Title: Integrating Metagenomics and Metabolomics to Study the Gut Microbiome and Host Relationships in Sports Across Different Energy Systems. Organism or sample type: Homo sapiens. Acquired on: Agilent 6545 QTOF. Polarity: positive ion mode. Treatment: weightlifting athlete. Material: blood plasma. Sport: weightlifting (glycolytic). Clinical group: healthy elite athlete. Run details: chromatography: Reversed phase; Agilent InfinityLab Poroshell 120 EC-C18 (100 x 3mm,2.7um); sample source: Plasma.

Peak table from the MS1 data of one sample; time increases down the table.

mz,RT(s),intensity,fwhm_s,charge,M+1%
97.101,810,4.0e3,6,-,-
572.370,810,1.9e3,6,-,-
718.574,810,1.5e3,20,-,-
271.319,810,1.5e3,22,-,-
823.542,810,1.3e3,18,-,-
819.610,810,1.3e3,41,-,-
132.102,810,1.2e3,27,-,-
97.065,811,3.7e3,5,-,-
688.523,811,3.5e3,6,-,-
157.123,811,2.6e3,6,-,-
149.096,811,2.5e3,7,-,-
287.222,811,2.3e3,5,-,-
203.128,811,1.7e3,7,-,-
125.000,811,1.5e3,7,-,-
131.086,811,1.4e3,18,-,-
75.955,811,1.3e3,32,-,-
93.070,811,1.2e3,7,-,-
55.055,812,2.1e3,16,-,-
163.075,812,2.0e3,77,-,-
167.107,812,2.0e3,9,-,-
101.060,812,1.9e3,21,-,-
525.400,812,1.3e3,10,-,-
161.096,812,1.2e3,23,-,-
507.367,813,3.7e3,8,1,31
102.955,813,1.7e3,21,-,-
223.170,814,4.4e3,5,-,-
644.494,814,3.9e3,6,1,51
228.233,814,3.5e3,6,-,-
450.319,814,2.5e3,8,-,-
386.382,814,1.9e3,53,-,-
692.496,814,1.8e3,17,-,-
158.154,814,1.5e3,19,-,-
407.352,814,1.4e3,4,-,-
485.359,815,1.4e3,10,-,-
600.469,816,6.3e3,5,1,27
199.169,816,4.9e3,4,-,-
463.342,816,3.5e3,7,1,37
274.181,816,2.0e3,6,-,-
344.317,817,2.5e3,5,-,-
221.154,817,1.4e3,19,-,-
481.350,818,4.8e3,5,-,-
552.403,818,3.8e3,6,-,-
648.469,818,1.9e3,11,-,-
602.431,818,1.7e3,6,2,98
905.514,818,1.3e3,11,-,-
79.938,818,1.3e3,30,-,-
122.054,818,1.2e3,9,-,-
556.443,819,6.0e3,6,1,29
762.557,819,1.7e3,6,-,-
451.343,819,1.4e3,7,-,-
579.220,820,2.7e3,10,-,-
574.265,820,2.7e3,17,-,-
93.956,820,1.9e3,34,-,-
493.389,820,1.8e3,4,-,-
361.367,820,1.5e3,21,-,-
475.380,820,1.4e3,6,-,-
716.520,820,1.3e3,33,-,-
304.317,820,1.2e3,14,-,-
529.351,820,1.2e3,18,-,-
580.418,821,3.1e3,11,2,63
532.373,821,2.4e3,7,-,-
416.366,821,1.9e3,45,-,-
560.416,821,1.5e3,17,-,-
74.938,821,1.4e3,36,-,-
512.416,822,7.0e3,7,1,23
177.112,822,1.7e3,26,-,-
150.027,822,1.5e3,45,-,-
878.485,822,1.2e3,16,-,-
561.414,823,6.9e3,5,-,-
425.216,823,4.6e3,5,-,-
399.327,823,3.7e3,5,-,-
503.409,823,1.9e3,4,-,-
103.955,823,1.2e3,4,-,-
481.350,824,8.3e3,5,-,-
468.390,824,7.3e3,6,1,27
558.404,824,4.4e3,8,2,71
129.018,824,3.6e3,6,-,-
139.002,824,2.2e3,8,-,-
451.364,824,2.1e3,5,-,-
57.070,824,2.1e3,8,-,-
125.000,824,1.5e3,10,-,-
361.222,824,1.3e3,4,-,-
380.316,824,1.3e3,13,-,-
858.495,824,1.2e3,47,-,-
346.009,824,1.2e3,12,-,-
568.459,825,3.1e3,5,-,-
339.272,825,2.4e3,6,-,-
473.362,825,1.6e3,15,-,-
62.929,825,1.2e3,38,-,-
796.672,825,1.2e3,14,-,-
376.319,826,7.3e3,6,1,25
479.371,826,5.5e3,4,1,37
424.364,826,5.3e3,6,-,-
407.337,826,4.9e3,6,-,-
536.391,826,4.2e3,7,2,63
319.299,826,3.5e3,8,-,-
538.387,826,3.4e3,8,1,33
151.097,826,1.8e3,7,-,-
105.033,826,1.7e3,48,-,-
71.086,826,1.4e3,14,-,-
628.464,826,1.3e3,16,-,-
429.318,826,1.3e3,9,-,-
341.266,826,1.2e3,15,-,-
799.604,826,1.2e3,9,-,-
363.311,827,7.1e3,4,1,31
319.285,827,5.4e3,4,-,-
372.254,827,2.6e3,5,-,-
297.241,827,2.4e3,5,-,-
205.123,827,2.1e3,6,-,-
535.399,827,1.7e3,23,-,-
838.551,827,1.6e3,11,-,-
380.338,827,1.6e3,4,-,-
628.375,827,1.4e3,30,-,-
516.389,827,1.4e3,15,-,-
386.233,828,5.6e3,4,-,-
391.188,828,2.2e3,4,-,-
577.407,828,2.1e3,13,-,-
445.332,828,2.0e3,18,-,-
230.249,828,1.4e3,16,-,-
122.054,828,1.3e3,12,-,-
177.127,828,1.2e3,15,-,-
514.378,829,3.4e3,7,2,77
883.497,829,1.8e3,53,-,-
658.508,829,1.7e3,13,-,-
744.638,829,1.7e3,10,-,-
888.525,829,1.4e3,30,-,-
795.666,829,1.3e3,5,-,-
340.357,829,1.3e3,19,-,-
107.049,830,3.6e3,18,-,-
909.507,830,1.8e3,17,1,71
781.590,831,2.4e3,10,-,-
492.364,831,2.0e3,7,-,-
794.525,831,1.8e3,6,-,-
865.525,831,1.2e3,9,-,-
388.395,832,6.6e3,4,1,29
880.479,832,4.8e3,45,-,-
281.248,832,4.0e3,15,-,-
456.405,832,3.0e3,4,-,-
633.469,832,2.6e3,4,-,-
115.964,832,1.8e3,53,-,-
299.258,832,1.3e3,11,-,-
473.327,832,1.3e3,7,-,-
676.547,832,1.2e3,11,-,-
585.375,832,1.2e3,12,-,-
421.332,833,2.2e3,8,-,-
485.382,833,2.1e3,15,-,-
604.442,833,2.0e3,28,-,-
814.571,833,1.3e3,23,-,-
300.290,834,5.9e3,6,-,-
467.372,834,4.2e3,5,-,-
485.324,834,3.5e3,9,-,-
523.245,834,3.3e3,5,-,-
478.330,834,3.0e3,155,-,-
118.967,834,2.3e3,14,-,-
503.313,834,2.3e3,4,-,-
189.112,834,1.9e3,4,-,-
508.275,834,1.6e3,5,-,-
820.579,834,1.6e3,24,-,-
930.493,834,1.5e3,30,-,-
726.551,834,1.3e3,31,-,-
771.644,834,1.2e3,14,-,-
924.482,834,1.2e3,14,1,63
406.330,835,2.4e3,46,-,-
249.185,835,1.9e3,10,-,-
195.122,835,1.8e3,47,-,-
468.387,835,1.8e3,16,-,-
502.330,835,1.7e3,58,-,-
896.451,835,1.6e3,36,-,-
898.465,835,1.5e3,12,-,-
447.347,836,5.9e3,11,1,34
531.366,836,4.2e3,6,-,-
717.556,836,2.2e3,48,-,-
271.319,836,2.0e3,9,-,-
158.154,836,1.9e3,23,-,-
750.499,836,1.8e3,13,-,-
922.464,836,1.7e3,29,-,-
620.496,836,1.6e3,35,-,-
125.000,836,1.6e3,9,-,-
614.483,836,1.5e3,12,-,-
403.359,836,1.5e3,26,-,-
864.489,836,1.4e3,30,-,-
521.421,837,3.4e3,4,-,-
461.325,837,2.7e3,11,-,-
449.324,837,2.5e3,6,-,-
797.588,837,2.1e3,20,-,-
409.332,837,1.7e3,4,-,-
751.549,837,1.6e3,10,-,-
866.509,837,1.3e3,7,-,-
480.426,837,1.3e3,11,-,-
295.227,837,1.2e3,5,-,-
807.633,837,1.2e3,14,-,-
906.490,838,3.7e3,26,1,50
706.474,838,2.8e3,9,-,-
536.405,838,2.6e3,7,-,-
459.307,838,2.0e3,24,-,-
816.639,838,1.7e3,47,-,-
751.563,838,1.2e3,8,-,-
431.393,838,1.2e3,13,-,-
479.371,839,6.3e3,5,1,35
904.478,839,5.1e3,47,1,63
